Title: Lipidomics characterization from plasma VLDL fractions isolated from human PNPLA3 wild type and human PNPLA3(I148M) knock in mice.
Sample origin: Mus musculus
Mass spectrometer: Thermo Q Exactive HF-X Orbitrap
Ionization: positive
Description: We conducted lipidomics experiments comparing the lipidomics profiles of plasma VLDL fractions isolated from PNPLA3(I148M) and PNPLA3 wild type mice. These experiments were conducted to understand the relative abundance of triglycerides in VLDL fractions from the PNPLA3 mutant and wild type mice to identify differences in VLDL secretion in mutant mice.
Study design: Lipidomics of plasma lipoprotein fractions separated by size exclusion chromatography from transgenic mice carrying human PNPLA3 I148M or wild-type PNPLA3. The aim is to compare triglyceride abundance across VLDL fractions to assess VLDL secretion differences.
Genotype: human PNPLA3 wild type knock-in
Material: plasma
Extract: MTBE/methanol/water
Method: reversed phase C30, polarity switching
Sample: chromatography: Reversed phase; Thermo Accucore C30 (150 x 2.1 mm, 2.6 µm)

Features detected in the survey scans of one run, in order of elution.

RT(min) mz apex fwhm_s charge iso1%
15.50 228.1456 1.3e5 11 - -
15.50 392.2879 1.3e5 23 - -
15.50 536.5050 1.1e5 7 - -
15.50 285.2982 1.1e5 12 - -
15.52 339.2139 1.4e5 68 - -
15.52 323.2190 1.4e5 117 - -
15.52 240.1899 1.2e5 29 - -
15.52 302.3052 1.2e5 39 - -
15.52 241.0695 1.2e5 17 - -
15.52 204.1239 1.1e5 19 - -
15.53 233.1536 1.3e5 41 - -
15.53 800.6197 1.3e5 5 - -
15.53 344.0470 1.2e5 25 - -
15.53 372.2803 1.2e5 25 - -
15.53 339.0515 1.2e5 12 - -
15.53 211.1440 1.1e5 26 - -
15.53 726.6105 1.0e5 5 - -
15.53 271.1765 1.0e5 7 - -
15.55 279.1575 1.4e5 24 - -
15.55 409.1982 1.1e5 9 - -
15.56 965.9124 1.2e5 9 - -
15.56 246.1203 1.2e5 15 - -
15.56 309.1673 1.1e5 21 - -
15.59 266.1965 1.5e5 147 - -
15.59 275.2775 1.2e5 17 - -
15.59 327.0081 1.1e5 7 - -
15.61 723.5142 1.3e5 71 - -
15.62 641.5120 1.4e5 5 - -
15.62 521.4545 1.3e5 15 - -
15.62 428.3887 1.3e5 18 - -
15.64 220.9346 1.3e5 94 - -
15.64 409.3719 1.2e5 20 - -
15.65 1011.9069 2.6e5 13 1 70
15.65 249.1707 1.6e5 172 - -
15.65 1033.8887 1.4e5 13 - -
15.65 277.2019 1.2e5 18 - -
15.65 405.1255 1.1e5 12 - -
15.65 235.1915 1.1e5 51 - -
15.65 278.1601 1.1e5 7 - -
15.67 356.9092 1.3e5 44 - -
